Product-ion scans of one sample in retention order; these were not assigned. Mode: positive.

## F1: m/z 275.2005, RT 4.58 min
55.0549 23
67.0548 26
69.0705 22
79.0547 23
81.0704 41
83.0860 17
91.0546 47
93.0703 39
95.0859 32
97.1015 10
105.0702 79
106.0736 8
107.0858 35
109.1014 18
117.0698 11
119.0857 71
120.0893 9
121.1013 24
131.0855 20
133.1012 100
134.1046 18
135.0805 7
135.1168 15
145.1010 25
146.1047 7
147.1168 64
148.1199 15
149.0962 8
149.1322 10
159.1167 16
161.1324 15
163.1127 7
171.1168 7
173.1321 9
257.1900 7
275.2004 51

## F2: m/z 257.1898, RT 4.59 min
57.0705 7
67.0549 12
81.0704 9
93.0704 11
95.0859 10
105.0700 9
107.0857 14
109.1014 16
117.0701 9
119.0856 15
121.1013 100
122.1046 8
129.0698 9
131.0856 29
133.1010 13
135.0804 15
143.0855 20
145.1011 41
157.1011 23
159.1168 25
169.1004 12
171.1167 19
173.1322 23
183.1170 15
185.1326 5
187.1116 6
197.1325 13
197.9743 10
199.1480 40
201.1272 6
206.9170 7
213.1637 11
215.1797 8
234.9508 9
239.1790 18
257.1897 54

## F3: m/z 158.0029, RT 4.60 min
55.9351 15
74.9381 9
76.9335 5
78.9975 18
97.0079 30
102.0916 4
106.9922 100
115.9642 24
117.9596 15
125.0026 95
128.9508 19
135.9453 10
146.9613 5

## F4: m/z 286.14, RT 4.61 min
112.0760 6
135.0439 24
201.0544 100
202.0574 10
240.2321 6
286.1433 16

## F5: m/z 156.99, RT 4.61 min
74.9380 27
78.9975 16
92.9484 8
97.0079 30
106.9922 89
115.9642 87
125.0025 100
133.9746 15

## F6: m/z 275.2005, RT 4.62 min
55.0549 22
67.0547 27
69.0704 23
71.0497 5
79.0547 22
81.0703 35
83.0860 21
91.0545 49
93.0702 30
95.0860 28
97.0653 5
97.1015 9
105.0701 88
107.0858 25
109.0649 10
109.1011 19
117.0697 12
119.0856 82
121.1013 21
131.0857 27
133.1011 100
135.0798 9
135.1165 5
145.1010 28
147.1167 86
149.0964 20
157.1011 11
159.1166 29
161.1322 21
163.1112 5
171.1167 9
173.1322 21
183.1170 5
239.1779 8
257.1893 14
275.1999 92

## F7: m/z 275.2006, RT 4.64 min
55.0549 26
57.0342 16
67.0548 41
69.0705 31
79.0548 27
81.0704 60
83.0861 18
91.0546 55
93.0702 43
95.0859 43
105.0702 90
106.0736 14
107.0858 36
109.0649 14
109.1015 18
117.0701 18
119.0857 99
120.0890 19
121.1014 26
123.0808 11
131.0855 25
133.1012 100
134.1045 20
135.0805 13
135.1168 15
145.1011 35
147.1167 86
148.1201 19
149.0959 22
157.1012 11
159.1167 27
161.1323 26
173.1325 15
185.1322 10
257.1895 12
275.2004 74

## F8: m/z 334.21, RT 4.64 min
55.0548 44
58.0658 39
69.0704 49
79.0546 48
81.0704 92
93.0701 66
95.0859 100
105.0704 67
107.0855 43
133.1010 45
292.2273 86

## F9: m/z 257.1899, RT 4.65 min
57.0341 13
67.0549 25
81.0704 31
83.0859 10
91.0546 10
93.0703 12
95.0861 22
105.0699 10
107.0858 11
109.1014 12
117.0701 26
119.0857 19
121.1015 27
129.0700 26
131.0856 70
133.1008 21
141.0698 9
143.0856 24
145.1011 100
155.0852 10
157.1013 54
159.1168 69
169.1009 23
171.1166 40
173.1325 42
175.1114 11
183.1166 46
185.1324 36
197.1322 32
197.9746 14
199.1479 21
206.9171 13
234.9513 16
239.1795 35
240.0964 12
257.1900 79

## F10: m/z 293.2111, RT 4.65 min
55.0550 22
57.0342 10
67.0549 40
69.0705 29
71.0497 8
79.0547 26
81.0704 100
82.0738 11
83.0861 20
91.0547 26
93.0703 38
95.0496 21
95.0860 41
97.0649 11
97.1017 9
105.0703 38
107.0858 31
109.0651 39
109.1015 24
111.0806 10
117.0701 9
119.0857 41
121.1013 28
123.0806 21
123.1170 9
131.0858 17
133.1012 38
135.1166 13
137.0962 15
145.1013 15
147.1169 24
149.0960 17
159.1168 14
163.1118 13
275.2004 19
276.2034 8

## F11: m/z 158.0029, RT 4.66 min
55.9351 14
74.9381 8
76.9335 4
78.9976 20
97.0080 28
102.0918 4
106.9923 100
115.9643 22
117.9597 13
125.0027 90
128.9509 20
135.9454 9
146.9614 4

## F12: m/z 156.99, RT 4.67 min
74.9381 30
78.9975 16
92.9485 10
97.0080 29
106.9922 85
115.9643 100
125.0026 92
133.9746 15

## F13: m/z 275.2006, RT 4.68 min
55.0550 19
67.0549 26
69.0705 28
71.0496 8
79.0548 23
81.0704 38
83.0861 13
91.0547 42
93.0704 37
95.0859 35
105.0702 78
107.0493 8
107.0857 33
109.0649 12
109.1016 14
111.0807 8
117.0705 10
119.0857 78
121.1013 23
131.0857 26
133.1012 100
135.0803 12
135.1167 12
145.1012 34
147.1168 65
149.0963 18
157.1009 15
159.1166 29
161.1324 19
163.1123 10
171.1168 8
173.1325 28
197.1327 9
239.1794 8
257.1902 9
275.2005 84

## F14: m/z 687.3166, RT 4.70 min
131.0491 10
137.0597 100
147.0443 9
151.0752 8
153.0545 21
163.0754 20
175.0754 10
179.0704 9
189.0904 9

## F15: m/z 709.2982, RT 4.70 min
70.1033 5
109.8865 5
156.2011 5
159.0414 8
296.1024 9
487.1686 7
501.1884 33
502.1922 30
709.2991 100

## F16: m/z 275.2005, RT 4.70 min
55.0550 27
67.0548 35
69.0705 24
79.0547 24
81.0703 44
83.0860 15
85.0652 9
91.0546 56
93.0702 42
95.0857 40
105.0701 86
106.0733 15
107.0858 34
109.0651 11
109.1017 15
117.0701 13
119.0856 86
120.0892 14
121.1013 26
131.0855 27
132.0890 9
133.1012 100
134.1044 20
135.0805 10
135.1167 19
145.1011 30
147.1167 68
148.1199 14
149.0961 16
149.1324 9
157.1014 10
159.1169 19
161.1326 20
163.1117 12
173.1326 14
275.2004 57

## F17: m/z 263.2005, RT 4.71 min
55.0548 11
67.0548 9
69.0703 11
79.0546 9
81.0703 40
93.0703 43
95.0859 24
97.1013 4
101.0598 13
107.0858 45
109.1014 22
119.0858 10
121.1013 54
123.1167 10
133.1012 11
135.0801 5
135.1168 34
147.1169 17
149.0963 5
149.1323 100
161.1318 9
163.1114 4
163.1478 10
167.1063 5
171.1164 5
189.1269 4
192.9099 4
202.8954 5
203.1794 12
207.1379 9
220.9054 13
245.1890 5
263.2003 15

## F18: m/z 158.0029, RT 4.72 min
55.9351 14
74.9380 10
76.9335 6
78.9975 19
97.0079 30
106.9922 100
115.9642 26
117.9596 16
125.0026 100
128.9508 18
133.9746 4
135.9453 9
146.9612 5

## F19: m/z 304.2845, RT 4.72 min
56.0501 4
57.0705 10
58.0657 10
60.0451 4
71.0861 4
74.0605 22
88.0761 9
118.0869 5
122.0816 15
220.9048 5
256.2632 100
257.2670 15
304.2844 76

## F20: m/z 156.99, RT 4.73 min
74.9381 30
78.9976 17
92.9485 9
97.0080 30
106.9923 91
115.9643 100
125.0026 98
133.9747 18

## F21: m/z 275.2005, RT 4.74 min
55.0549 19
57.0341 6
67.0548 23
69.0705 18
79.0547 18
81.0704 42
83.0859 11
91.0546 35
93.0702 32
95.0859 28
97.0650 6
105.0701 63
107.0493 6
107.0858 31
109.0649 10
109.1014 14
117.0697 10
119.0856 67
121.1012 18
123.0805 9
131.0855 17
133.1011 100
134.1045 6
135.0801 11
135.1168 12
137.0961 6
145.1011 19
147.1167 48
149.0960 18
159.1168 17
161.1325 17
163.1116 9
173.1325 12
183.1166 6
257.1900 9
275.2003 59

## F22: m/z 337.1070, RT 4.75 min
131.0491 100
135.0440 52
147.0440 9
149.0598 6
161.0596 78
163.0388 6
176.0463 9
177.0536 10
203.0863 6
231.0809 9
259.0758 8
261.0904 43
262.0944 6
289.0853 40
319.0952 18
337.1071 15

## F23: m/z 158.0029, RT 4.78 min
55.9351 14
74.9381 9
76.9335 5
78.9975 18
97.0079 30
102.0917 4
106.9922 100
115.9642 25
117.9596 15
125.0026 99
128.9508 17
135.9454 9
146.9612 5

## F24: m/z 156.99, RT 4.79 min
74.9381 31
78.9975 15
92.9484 10
97.0079 27
106.9922 78
115.9643 100
125.0026 83
133.9746 18

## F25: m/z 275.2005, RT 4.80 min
55.0549 24
67.0549 26
69.0704 25
79.0546 17
81.0703 48
83.0494 8
83.0861 15
85.0651 7
91.0546 46
93.0702 38
95.0858 43
97.1011 6
105.0702 69
107.0856 44
109.0651 7
109.1012 15
117.0699 8
119.0856 77
121.0647 8
121.1013 23
131.0851 26
133.1012 100
135.0805 18
135.1169 9
137.0960 8
143.0857 7
145.1010 37
147.1165 62
157.1010 14
159.1166 30
161.1325 26
171.1166 8
173.1320 32
201.1272 7
257.1906 7
275.2002 72

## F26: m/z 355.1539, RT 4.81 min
131.0493 16
133.0648 29
135.0440 100
149.0596 9
161.0597 25
173.0595 31
174.0633 7
186.0675 10
187.0753 18
308.9005 8

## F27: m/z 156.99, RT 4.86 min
74.9381 30
78.9976 15
92.9485 11
97.0080 26
106.9923 82
115.9643 100
125.0027 88
133.9747 16

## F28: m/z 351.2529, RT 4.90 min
55.0548 13
57.0342 15
64.0402 44
67.0549 51
69.0704 18
79.0548 47
81.0703 67
83.0861 8
91.0545 34
93.0702 82
95.0496 8
95.0859 57
105.0701 55
107.0858 80
109.1015 32
119.0856 73
121.1014 67
131.0855 32
133.1012 93
135.1168 74
143.0853 13
145.1012 35
147.1168 78
149.1326 39
151.1115 17
157.1014 19
159.1168 43
161.1325 58
163.1485 8
171.1170 23
173.1324 18
175.1482 21
185.1319 27
199.1485 17
241.1951 23
259.2054 100

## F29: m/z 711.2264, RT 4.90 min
64.0904 32
64.0942 19
196.1361 3
222.2206 3
310.3627 4
436.6683 3
503.7819 4
711.2259 100

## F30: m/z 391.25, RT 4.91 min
57.0706 11
71.0861 13
149.0232 100
150.0269 4
391.2451 8

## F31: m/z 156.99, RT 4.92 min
74.9381 30
78.9975 14
92.9485 10
97.0080 25
106.9922 75
115.9643 100
125.0026 80
133.9747 17

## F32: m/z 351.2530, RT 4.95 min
55.0549 18
67.0549 37
69.0704 15
79.0548 33
81.0704 53
83.0859 13
85.0653 6
91.0547 30
93.0703 80
95.0859 49
105.0703 53
107.0859 64
109.1014 19
117.0701 11
119.0857 63
121.1013 65
129.0697 5
131.0859 27
133.1011 86
135.1168 63
143.0857 12
145.1014 37
147.1169 90
149.1325 33
157.1011 15
159.1169 29
161.1326 52
163.1483 9
171.1170 23
173.1326 23
175.1486 20
185.1324 27
199.1480 12
213.1633 5
241.1946 28
259.2055 100

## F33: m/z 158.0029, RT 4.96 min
55.9351 12
74.9381 10
76.9335 6
78.9976 19
97.0080 31
102.0917 4
106.9923 97
115.9643 28
117.9597 18
125.0027 100
128.9509 15
133.9747 4
135.9454 8
146.9614 4

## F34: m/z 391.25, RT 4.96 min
57.0706 12
71.0861 13
149.0233 100
391.2453 9

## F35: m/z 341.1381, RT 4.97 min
133.0648 8
134.0362 8
135.0440 100
136.0526 14
149.0596 27
161.0595 11
173.0598 20
187.0752 10
204.0780 7
220.9063 6
341.1389 45

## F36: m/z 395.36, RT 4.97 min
98.0967 100
99.0999 4
180.1745 6
182.1537 16
197.2010 77
198.1849 5
311.1168 52
312.1204 5
377.3523 29
378.3561 6
395.3626 29

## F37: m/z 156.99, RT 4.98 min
74.9381 31
78.9975 14
92.9485 10
97.0080 26
106.9922 78
115.9643 100
125.0026 84
133.9747 17

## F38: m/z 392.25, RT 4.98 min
57.0706 12
71.0861 13
149.0233 100
150.0267 13
392.2482 6

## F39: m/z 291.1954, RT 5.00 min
55.0185 9
55.0549 16
57.0343 52
67.0548 29
69.0709 9
79.0548 37
81.0704 60
83.0863 10
85.0652 8
91.0547 28
93.0702 30
95.0496 8
95.0860 16
105.0702 38
107.0493 13
107.0856 38
109.0650 87
109.1017 11
117.0698 16
119.0857 38
121.0651 12
121.1010 13
123.0805 28
131.0853 37
133.1011 17
135.0804 100
135.1172 8
143.0858 14
145.1010 36
147.0799 12
149.0960 35
157.1015 11
159.1163 31
161.0960 13
273.1840 15
291.1946 43

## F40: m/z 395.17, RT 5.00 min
98.0968 100
182.1539 15
197.2012 19
311.1170 52
312.1196 6
377.3529 8

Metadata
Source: Euphorbiaceae
Instrument: Q-Exactive Plus
Preparation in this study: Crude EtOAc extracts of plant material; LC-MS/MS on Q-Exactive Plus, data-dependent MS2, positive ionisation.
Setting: New Caledonia
Method: Q-Exactive Plus, ddMS2, positive mode
Extract: ethyl acetate
Material: plant crude extract
Data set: New Caledonian Euphorbiaceae part2
